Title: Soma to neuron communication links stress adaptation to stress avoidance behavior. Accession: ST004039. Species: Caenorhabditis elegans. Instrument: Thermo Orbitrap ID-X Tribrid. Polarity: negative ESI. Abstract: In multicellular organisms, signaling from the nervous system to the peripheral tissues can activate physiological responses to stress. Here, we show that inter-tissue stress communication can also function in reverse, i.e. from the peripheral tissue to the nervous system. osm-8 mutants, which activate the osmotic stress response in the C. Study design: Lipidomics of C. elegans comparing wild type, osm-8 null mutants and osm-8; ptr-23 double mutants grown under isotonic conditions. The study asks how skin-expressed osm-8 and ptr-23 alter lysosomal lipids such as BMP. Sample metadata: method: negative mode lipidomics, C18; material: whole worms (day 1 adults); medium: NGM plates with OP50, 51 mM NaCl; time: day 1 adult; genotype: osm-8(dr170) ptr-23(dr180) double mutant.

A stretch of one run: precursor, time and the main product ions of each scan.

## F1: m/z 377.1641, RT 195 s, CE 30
# main peaks (10-100%)
59.0137,61.9885,221.0941,254.2925,359.1551

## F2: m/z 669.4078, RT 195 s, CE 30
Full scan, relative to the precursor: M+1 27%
# main peaks (10-100%)
141.0167
# other peaks (0-10%)
70.8695,80.3172,90.3678,97.1276,138.3049,335.7066

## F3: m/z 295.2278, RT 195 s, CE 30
# main peaks (10-100%)
214.2146,229.0985,295.2277

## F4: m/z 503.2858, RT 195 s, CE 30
# main peaks (10-100%)
59.0139,170.9586,261.1464,268.0446,340.7198

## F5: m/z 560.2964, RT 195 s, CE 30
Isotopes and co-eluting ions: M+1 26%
# main peaks (10-100%)
281.2486,478.2972
# other peaks (0-10%)
157.1709,281.2091,281.2855,282.2515

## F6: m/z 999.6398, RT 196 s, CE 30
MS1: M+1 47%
# main peaks (10-100%)
281.2487,478.2936
# other peaks (0-10%)
253.9935,282.2515,696.6313

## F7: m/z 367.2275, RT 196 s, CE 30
# main peaks (10-100%)
367.2292
# other peaks (0-10%)
55.0184,61.0398,310.0180

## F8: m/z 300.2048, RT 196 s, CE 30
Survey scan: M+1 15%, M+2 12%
# main peaks (10-100%)
59.0139,300.2050
# other peaks (0-10%)
100.9824,138.9971,216.8633

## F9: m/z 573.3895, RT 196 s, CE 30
# main peaks (10-100%)
281.2482,288.2930,513.3711,514.3765
# other peaks (0-10%)
78.9591,97.0664,152.9961,262.7667,442.0236,555.6181

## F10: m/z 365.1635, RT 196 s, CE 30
# main peaks (10-100%)
150.9889,254.9338

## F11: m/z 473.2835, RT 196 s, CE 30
# main peaks (10-100%)
59.0138,473.2822
# other peaks (0-10%)
87.6842,91.3810,101.3043,112.7304,166.4117

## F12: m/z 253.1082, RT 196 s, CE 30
# main peaks (10-100%)
134.8263,195.0656,209.1546

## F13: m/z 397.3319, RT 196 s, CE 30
# main peaks (10-100%)
397.3310,669.3837,2267.0103,2383.4441

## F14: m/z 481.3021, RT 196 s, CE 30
# main peaks (10-100%)
59.0138,282.2503,283.2571,284.2585,433.0138

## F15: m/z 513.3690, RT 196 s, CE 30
# main peaks (10-100%)
224.0690,288.2924,513.3693
# other peaks (0-10%)
242.0803,289.2969

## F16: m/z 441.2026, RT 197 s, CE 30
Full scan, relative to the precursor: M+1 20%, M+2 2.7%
# main peaks (10-100%)
59.0139,146.9885,375.2762,441.2079

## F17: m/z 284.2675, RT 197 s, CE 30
# main peaks (10-100%)
153.9641,284.2673
# other peaks (0-10%)
55.1587,81.7273,252.6758

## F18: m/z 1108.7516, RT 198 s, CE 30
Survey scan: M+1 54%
# main peaks (10-100%)
224.0701,281.2483,288.2920,488.2739,506.3262,513.3689,671.0201
# other peaks (0-10%)
282.2558,875.5796

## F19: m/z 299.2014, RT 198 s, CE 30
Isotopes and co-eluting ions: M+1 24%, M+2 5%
# main peaks (10-100%)
55.3806,55.9758,57.1144,59.0138,87.0088

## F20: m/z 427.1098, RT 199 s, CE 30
# main peaks (10-100%)
59.0138,367.0903
# other peaks (0-10%)
71.9033

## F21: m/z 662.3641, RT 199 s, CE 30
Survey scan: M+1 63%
# main peaks (10-100%)
133.1377,137.0438,141.0167,447.0748,447.2888,451.4314,550.8458,603.3294

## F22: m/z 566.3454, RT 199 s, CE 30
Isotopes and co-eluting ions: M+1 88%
# main peaks (10-100%)
281.2501,287.8850,506.3245

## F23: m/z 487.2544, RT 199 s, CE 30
# main peaks (10-100%)
58.3075,59.0137,87.0086,95.2195,178.6348,371.0947

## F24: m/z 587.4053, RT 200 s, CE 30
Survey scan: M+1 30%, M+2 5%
# main peaks (10-100%)
224.0692,288.2924,513.3691
# other peaks (0-10%)
242.0797,289.2956,514.3716

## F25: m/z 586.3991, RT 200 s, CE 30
# main peaks (10-100%)
224.0694,287.2865,288.2925,512.3633,513.3694
# other peaks (0-10%)
242.0792

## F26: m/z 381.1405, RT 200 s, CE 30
# main peaks (10-100%)
91.0218,159.0845,299.2008
# other peaks (0-10%)
267.0047

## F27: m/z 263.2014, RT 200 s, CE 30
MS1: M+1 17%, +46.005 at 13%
# main peaks (10-100%)
59.0137,62.6928,72.6731,126.2608,235.6720,263.2022

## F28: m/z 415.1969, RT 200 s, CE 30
# main peaks (10-100%)
59.0138,69.5419,87.0084,101.4610

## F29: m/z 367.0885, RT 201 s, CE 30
# main peaks (10-100%)
175.0707,323.2983,367.0898

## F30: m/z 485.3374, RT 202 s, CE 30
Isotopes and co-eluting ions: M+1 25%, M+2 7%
# main peaks (10-100%)
196.0374,288.2925,485.3361
# other peaks (0-10%)
59.0140,140.0114,289.2975

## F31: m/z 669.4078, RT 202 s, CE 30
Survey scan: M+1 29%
# main peaks (10-100%)
141.0167
# other peaks (0-10%)
231.0217,313.3680,355.1648,408.4815,542.2631

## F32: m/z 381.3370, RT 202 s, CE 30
# main peaks (10-100%)
91.0219,159.0843,299.2025,381.3417
# other peaks (0-10%)
59.0141,64.0482,178.9873,201.7692

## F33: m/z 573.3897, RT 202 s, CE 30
# main peaks (10-100%)
128.0157,267.9100,288.2933,332.6929,513.3680,555.0959,556.0862

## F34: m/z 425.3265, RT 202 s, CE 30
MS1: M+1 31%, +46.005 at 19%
# main peaks (10-100%)
59.0136,61.0610,86.8416,102.4436,123.1935,146.6427,425.3221

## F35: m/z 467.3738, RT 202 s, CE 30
# main peaks (10-100%)
59.0137,98.1370,270.2487,303.2157,467.3783

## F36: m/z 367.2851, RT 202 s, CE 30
# main peaks (10-100%)
351.0582,367.2840

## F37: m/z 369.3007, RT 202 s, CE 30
# main peaks (10-100%)
51.8492,59.0138

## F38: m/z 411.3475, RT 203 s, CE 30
# main peaks (10-100%)
59.0138,120.0150,199.2364

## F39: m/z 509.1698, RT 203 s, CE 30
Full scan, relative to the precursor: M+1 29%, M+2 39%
# main peaks (10-100%)
57.9609,59.0139,210.7751,425.0777,493.1401
# other peaks (0-10%)
74.9392,79.0428,143.0889

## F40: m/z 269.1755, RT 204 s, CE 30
# main peaks (10-100%)
251.1678,269.1757

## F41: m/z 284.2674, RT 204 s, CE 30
# main peaks (10-100%)
59.0138,284.2675
# other peaks (0-10%)
68.9944,141.8547

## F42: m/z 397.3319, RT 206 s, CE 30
# main peaks (10-100%)
59.0137,85.9822,166.7943,351.3309,397.3351

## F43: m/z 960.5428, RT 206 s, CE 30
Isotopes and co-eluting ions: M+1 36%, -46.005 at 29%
# main peaks (10-100%)
114.0676,123.3140,152.9965,281.2475

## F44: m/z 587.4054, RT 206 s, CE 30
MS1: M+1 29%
# main peaks (10-100%)
224.0707,288.2927,513.3690
# other peaks (0-10%)
104.9505,242.0820,288.2599,353.2279,414.1437,514.3737,569.1370

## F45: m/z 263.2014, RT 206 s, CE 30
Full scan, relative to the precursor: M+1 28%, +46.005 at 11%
# main peaks (10-100%)
59.0141,87.0458,95.9486,246.2496,263.2022

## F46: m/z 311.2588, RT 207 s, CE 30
# main peaks (10-100%)
56.6135,60.7955,223.2074,311.2610

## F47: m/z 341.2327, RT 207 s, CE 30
# main peaks (10-100%)
59.0138,87.0086,275.3349

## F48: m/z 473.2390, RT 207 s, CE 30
# main peaks (10-100%)
59.0137,73.0291,87.0087,370.0729

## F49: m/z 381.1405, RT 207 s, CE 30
# main peaks (10-100%)
281.3839

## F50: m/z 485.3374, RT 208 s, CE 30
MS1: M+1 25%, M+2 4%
# main peaks (10-100%)
196.0379,288.2925,485.3379
# other peaks (0-10%)
214.0484,289.2958

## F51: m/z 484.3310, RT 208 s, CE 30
# main peaks (10-100%)
196.0386,287.2859,288.2924
# other peaks (0-10%)
59.0139,214.0509,288.2510,484.3339

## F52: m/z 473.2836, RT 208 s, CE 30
# main peaks (10-100%)
59.0138,473.2829
# other peaks (0-10%)
87.0087,132.0512,340.2778

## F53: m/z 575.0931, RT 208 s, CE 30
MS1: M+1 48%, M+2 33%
# main peaks (10-100%)
284.9748,353.0358
# other peaks (0-10%)
61.9883,106.0123,113.0607,420.7625

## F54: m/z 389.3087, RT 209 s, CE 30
# main peaks (10-100%)
59.0138
# other peaks (0-10%)
54.2120,57.4030,60.8710,63.3715,85.6682,87.0086,113.0608,121.3513

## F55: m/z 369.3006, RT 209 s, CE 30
# main peaks (10-100%)
59.0140,351.2927,369.3034
# other peaks (0-10%)
50.0415,55.9595

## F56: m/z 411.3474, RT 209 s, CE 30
# main peaks (10-100%)
59.0138,315.9400,343.1367,393.3392

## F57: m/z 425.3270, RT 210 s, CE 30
# main peaks (10-100%)
58.0036,59.0137,67.3171,375.5004

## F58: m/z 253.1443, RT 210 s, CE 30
# main peaks (10-100%)
209.1551,253.1451

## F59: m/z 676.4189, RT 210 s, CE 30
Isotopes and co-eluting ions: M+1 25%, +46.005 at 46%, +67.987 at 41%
# main peaks (10-100%)
111.0818,187.0983,281.2483

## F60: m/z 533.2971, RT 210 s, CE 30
# main peaks (10-100%)
59.0139,112.9845,116.9243,124.9299,131.0135,508.4769

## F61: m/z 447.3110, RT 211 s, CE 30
# main peaks (10-100%)
51.0655,59.0138,144.0204,155.0339,197.9055,225.0085,311.2759,339.2718,357.2772,395.2990,416.7954

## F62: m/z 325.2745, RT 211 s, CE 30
# main peaks (10-100%)
51.9760,60.9059,108.9825,252.8788,325.2782

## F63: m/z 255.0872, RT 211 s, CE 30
# main peaks (10-100%)
255.1961,255.2320
# other peaks (0-10%)
254.2165,255.0900,255.1232,255.1618,255.2612

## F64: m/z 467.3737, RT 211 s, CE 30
# main peaks (10-100%)
269.2489,270.2510,449.3595,467.3756
# other peaks (0-10%)
59.0137,303.0056,320.7405

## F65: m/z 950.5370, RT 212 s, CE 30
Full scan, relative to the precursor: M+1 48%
# main peaks (10-100%)
152.9956,301.2166,302.7369,303.2332,428.0411,744.0527,943.7264

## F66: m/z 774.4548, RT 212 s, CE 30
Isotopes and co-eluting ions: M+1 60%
# main peaks (10-100%)
149.0975,193.0868,258.7430,281.2489,518.5759,659.7249,700.4238

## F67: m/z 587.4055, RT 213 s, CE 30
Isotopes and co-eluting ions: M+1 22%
# main peaks (10-100%)
100.8788,153.9344,219.8988,288.2932,513.3683,514.7574

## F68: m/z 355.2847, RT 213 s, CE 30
# main peaks (10-100%)
59.0139,337.2746,355.2821

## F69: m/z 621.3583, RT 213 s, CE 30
# main peaks (10-100%)
87.0564,277.1242,377.4311,523.7406

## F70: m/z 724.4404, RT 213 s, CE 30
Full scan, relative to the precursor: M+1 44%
# main peaks (10-100%)
115.0403,169.0864,191.9439,281.2499,650.4044

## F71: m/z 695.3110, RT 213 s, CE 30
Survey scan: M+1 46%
# main peaks (10-100%)
695.3117
# other peaks (0-10%)
101.9748,501.2431,586.9075,639.3537,653.2977

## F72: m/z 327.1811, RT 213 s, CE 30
# main peaks (10-100%)
59.0139,164.9822,309.2449

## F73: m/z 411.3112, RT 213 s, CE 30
# main peaks (10-100%)
59.0139,208.8042,260.8180,393.3380

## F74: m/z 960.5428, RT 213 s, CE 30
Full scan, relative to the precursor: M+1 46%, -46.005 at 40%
# main peaks (10-100%)
152.9967,158.0425,279.2327,281.2483,417.2342,428.3450,667.5869
